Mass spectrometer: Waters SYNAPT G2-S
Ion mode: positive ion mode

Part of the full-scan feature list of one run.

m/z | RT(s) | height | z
239.128 | 727 | 1.5e2 | -
684.197 | 730 | 7.4e2 | 1
357.147 | 730 | 5.9e2 | -
123.092 | 730 | 4.9e2 | -
373.121 | 730 | 2.2e2 | -
425.132 | 730 | 2.0e2 | -
706.121 | 730 | 1.8e2 | -
302.077 | 730 | 1.4e2 | -
269.134 | 730 | 1.3e2 | -
210.192 | 730 | 1.3e2 | -
313.077 | 732 | 9.7e2 | -
368.870 | 732 | 3.1e2 | -
246.080 | 732 | 2.0e2 | -
718.837 | 732 | 1.9e2 | -
140.068 | 732 | 1.4e2 | -
155.154 | 732 | 1.2e2 | -
323.119 | 732 | 9.4e1 | -
227.127 | 737 | 3.1e2 | -
162.103 | 737 | 3.1e2 | -
209.078 | 737 | 2.7e2 | -
271.188 | 737 | 2.2e2 | -
231.120 | 737 | 1.8e2 | -
279.155 | 737 | 1.7e2 | -
650.843 | 737 | 1.6e2 | -
118.065 | 737 | 1.2e2 | -
666.819 | 737 | 1.2e2 | -
332.332 | 740 | 2.8e2 | -
237.109 | 740 | 2.1e2 | -
139.099 | 740 | 1.9e2 | -
248.134 | 740 | 1.8e2 | -
151.122 | 740 | 1.6e2 | -
292.074 | 740 | 1.5e2 | -
291.159 | 740 | 1.4e2 | -
156.042 | 740 | 1.4e2 | -
123.057 | 745 | 3.6e2 | -
301.165 | 745 | 2.7e2 | -
137.107 | 745 | 2.5e2 | -
247.117 | 745 | 2.4e2 | -
220.143 | 745 | 1.6e2 | -
223.205 | 748 | 6.0e2 | -
187.128 | 748 | 3.5e2 | -
122.096 | 748 | 3.5e2 | -
229.085 | 748 | 3.3e2 | -
111.093 | 748 | 3.1e2 | -
323.125 | 748 | 2.3e2 | -
268.263 | 748 | 2.2e2 | -
530.848 | 748 | 2.1e2 | -
164.118 | 748 | 1.4e2 | -
240.231 | 753 | 5.8e2 | -
235.129 | 753 | 3.6e2 | -
239.090 | 753 | 3.0e2 | -
110.071 | 753 | 2.6e2 | -
326.379 | 753 | 2.0e2 | -
786.818 | 753 | 1.2e2 | -
257.135 | 756 | 4.5e2 | -
780.151 | 756 | 3.3e2 | -
394.870 | 756 | 2.9e2 | -
176.118 | 756 | 1.2e2 | -
245.079 | 760 | 8.7e2 | 1
781.149 | 760 | 3.3e2 | -
315.176 | 760 | 3.2e2 | -
354.284 | 760 | 3.0e2 | -
337.103 | 760 | 2.8e2 | -
134.071 | 760 | 2.7e2 | -
139.988 | 760 | 2.5e2 | -
249.221 | 760 | 2.4e2 | -
271.149 | 760 | 2.3e2 | -
760.220 | 760 | 2.0e2 | -
147.092 | 760 | 1.8e2 | -
103.076 | 760 | 1.4e2 | -
291.110 | 764 | 7.4e2 | -
317.120 | 764 | 4.5e2 | -
779.147 | 764 | 2.5e2 | -
550.626 | 764 | 1.5e2 | -
359.201 | 764 | 1.4e2 | -
224.029 | 768 | 2.2e2 | -
365.130 | 768 | 2.1e2 | -
135.003 | 768 | 2.1e2 | -
182.057 | 768 | 1.4e2 | -
297.238 | 768 | 1.1e2 | -
171.099 | 772 | 4.3e2 | -
238.224 | 772 | 2.6e2 | -
291.156 | 772 | 1.7e2 | -
343.293 | 776 | 2.8e2 | -
230.247 | 776 | 2.0e2 | -
150.103 | 776 | 1.8e2 | -
314.080 | 776 | 1.6e2 | -
301.076 | 780 | 4.4e2 | -
273.096 | 780 | 4.2e2 | -
351.101 | 780 | 2.5e2 | -
179.107 | 780 | 1.8e2 | -
152.118 | 780 | 1.8e2 | -
166.579 | 780 | 1.7e2 | -
237.221 | 784 | 1.0e3 | -
227.125 | 784 | 3.0e2 | -
237.184 | 784 | 2.9e2 | -
179.066 | 784 | 2.7e2 | -
315.135 | 784 | 1.7e2 | -
252.875 | 784 | 1.2e2 | -
245.114 | 787 | 6.1e2 | -
125.108 | 787 | 3.6e2 | -
405.171 | 787 | 2.1e2 | -
504.841 | 787 | 1.5e2 | -
102.128 | 792 | 1.1e3 | -
226.152 | 792 | 1.0e3 | -
232.896 | 792 | 6.6e2 | -
666.820 | 792 | 5.9e2 | -
734.804 | 792 | 4.4e2 | -
352.896 | 792 | 3.8e2 | -
282.276 | 792 | 3.6e2 | -
368.871 | 792 | 3.5e2 | -
216.922 | 792 | 3.3e2 | -
818.767 | 792 | 3.2e2 | -
123.092 | 792 | 3.0e2 | -
112.896 | 792 | 2.6e2 | -
210.157 | 792 | 2.5e2 | -
301.161 | 792 | 2.5e2 | -
123.941 | 792 | 1.9e2 | -
128.143 | 795 | 8.0e2 | -
786.821 | 795 | 7.6e2 | -
462.860 | 795 | 7.4e2 | -
394.872 | 795 | 7.3e2 | -
582.859 | 795 | 7.3e2 | -
702.860 | 795 | 6.5e2 | -
174.938 | 795 | 6.2e2 | -
122.925 | 795 | 6.0e2 | -
194.117 | 795 | 6.0e2 | -
213.112 | 795 | 5.0e2 | -
420.880 | 795 | 4.0e2 | -
598.833 | 795 | 3.7e2 | -
274.871 | 795 | 3.3e2 | -
776.789 | 795 | 3.2e2 | -
290.074 | 795 | 3.0e2 | -
347.184 | 795 | 2.7e2 | -
708.806 | 795 | 2.6e2 | -
361.145 | 795 | 2.4e2 | -
163.098 | 795 | 2.4e2 | -
130.063 | 795 | 1.9e2 | -
244.921 | 795 | 1.5e2 | -
165.113 | 800 | 1.0e3 | -
125.083 | 800 | 8.8e2 | -
146.981 | 800 | 7.5e2 | -
158.096 | 800 | 6.2e2 | -
271.167 | 800 | 4.9e2 | -
121.040 | 800 | 4.2e2 | -
107.060 | 800 | 2.4e2 | -
112.007 | 803 | 4.4e2 | -
133.064 | 808 | 1.0e3 | -
132.955 | 808 | 9.4e2 | -
154.966 | 808 | 6.6e2 | -
127.956 | 808 | 5.6e2 | -
107.960 | 808 | 4.6e2 | -
159.020 | 808 | 3.2e2 | -
132.056 | 808 | 2.9e2 | -
174.090 | 808 | 2.8e2 | -
241.883 | 812 | 8.6e2 | -
156.890 | 812 | 7.2e2 | -
197.916 | 812 | 4.4e2 | -
140.996 | 815 | 6.3e2 | -
123.955 | 815 | 4.6e2 | -
154.990 | 815 | 2.5e2 | -
146.953 | 815 | 1.4e2 | -
127.979 | 820 | 5.8e2 | -
115.979 | 820 | 5.7e2 | -
282.223 | 820 | 2.8e2 | -
132.969 | 820 | 2.5e2 | -
280.096 | 820 | 2.4e2 | -
138.959 | 823 | 6.6e2 | -
136.463 | 823 | 5.8e2 | -
258.886 | 823 | 5.3e2 | 1
183.956 | 823 | 4.0e2 | -
269.913 | 823 | 3.7e2 | -
118.065 | 823 | 2.8e2 | -
238.935 | 823 | 2.8e2 | -
185.892 | 823 | 2.5e2 | -
143.041 | 823 | 2.4e2 | -
168.958 | 823 | 2.3e2 | -
137.946 | 823 | 2.1e2 | -
162.937 | 823 | 1.5e2 | -
331.843 | 823 | 1.4e2 | -
160.963 | 828 | 1.1e3 | -
307.859 | 828 | 8.8e2 | -
135.992 | 828 | 8.8e2 | -
275.888 | 828 | 8.4e2 | -
392.813 | 828 | 6.8e2 | -
139.964 | 828 | 5.2e2 | -
113.941 | 828 | 4.7e2 | -
207.943 | 828 | 4.1e2 | -
210.939 | 828 | 4.1e2 | -
127.972 | 828 | 3.5e2 | -
219.930 | 828 | 3.4e2 | -
140.971 | 828 | 3.1e2 | -
156.957 | 828 | 2.8e2 | -
210.407 | 828 | 2.5e2 | -
219.900 | 828 | 2.1e2 | -
114.936 | 828 | 2.0e2 | -
178.909 | 828 | 2.0e2 | -
104.958 | 828 | 1.8e2 | -
104.009 | 828 | 1.8e2 | -
247.892 | 831 | 1.1e3 | -
276.883 | 831 | 1.0e3 | -
234.862 | 831 | 9.5e2 | -
201.886 | 831 | 7.9e2 | -
219.897 | 831 | 5.7e2 | -
112.979 | 831 | 5.5e2 | -
155.961 | 831 | 4.6e2 | -
124.976 | 831 | 4.0e2 | -
293.854 | 831 | 2.1e2 | -
202.894 | 831 | 2.0e2 | -
237.185 | 831 | 1.8e2 | -
248.133 | 831 | 1.7e2 | -
471.791 | 831 | 1.6e2 | -
205.025 | 831 | 1.6e2 | -
134.942 | 831 | 1.2e2 | -
322.888 | 836 | 7.6e2 | -
275.886 | 836 | 6.6e2 | -
303.883 | 836 | 4.8e2 | -
102.013 | 836 | 4.7e2 | -
193.946 | 836 | 4.6e2 | -
197.908 | 836 | 4.0e2 | -
233.879 | 836 | 3.8e2 | -
375.852 | 836 | 3.2e2 | -
261.914 | 836 | 3.1e2 | -
189.945 | 836 | 2.5e2 | -
131.986 | 836 | 2.4e2 | -
410.815 | 836 | 2.2e2 | -
453.783 | 836 | 1.5e2 | -
227.936 | 836 | 1.5e2 | -
128.983 | 836 | 1.4e2 | -
157.962 | 839 | 5.5e2 | -
188.937 | 839 | 4.7e2 | -
218.867 | 839 | 4.6e2 | -
156.966 | 839 | 3.3e2 | -
199.942 | 839 | 2.8e2 | -
288.921 | 839 | 2.7e2 | -
115.941 | 839 | 2.5e2 | -
311.835 | 839 | 2.4e2 | -
467.810 | 839 | 2.3e2 | -
263.906 | 839 | 2.2e2 | -
211.939 | 839 | 2.2e2 | -
153.911 | 839 | 2.2e2 | -
295.834 | 839 | 1.9e2 | -
291.863 | 839 | 1.9e2 | -
408.856 | 839 | 1.7e2 | -
229.894 | 839 | 1.2e2 | -
217.859 | 843 | 3.5e2 | -
206.948 | 843 | 2.2e2 | -
218.914 | 843 | 2.1e2 | -
246.082 | 843 | 2.0e2 | -
367.890 | 843 | 1.9e2 | -
165.923 | 843 | 1.8e2 | -
252.897 | 843 | 1.7e2 | -
170.982 | 843 | 1.7e2 | -
174.934 | 843 | 1.4e2 | -
197.912 | 848 | 4.1e2 | -
156.993 | 848 | 3.3e2 | -
251.957 | 848 | 2.9e2 | -
234.940 | 848 | 2.4e2 | -
277.886 | 848 | 2.3e2 | -
305.926 | 848 | 2.2e2 | -
211.934 | 848 | 2.1e2 | -
266.915 | 851 | 3.2e2 | -
267.874 | 851 | 1.9e2 | -
201.958 | 856 | 3.5e2 | -
367.826 | 856 | 2.7e2 | -
251.902 | 856 | 2.6e2 | -
327.908 | 856 | 2.5e2 | -
248.898 | 856 | 2.1e2 | -
282.218 | 856 | 1.7e2 | -
301.848 | 856 | 1.4e2 | -
357.841 | 859 | 4.9e2 | -
277.141 | 859 | 1.0e2 | -
273.888 | 864 | 2.7e2 | -
149.960 | 864 | 1.7e2 | -
396.790 | 867 | 4.1e2 | -
207.932 | 867 | 3.0e2 | -
182.932 | 867 | 2.1e2 | -
130.008 | 871 | 1.8e2 | -
168.917 | 875 | 1.5e2 | -
160.966 | 879 | 4.6e2 | -
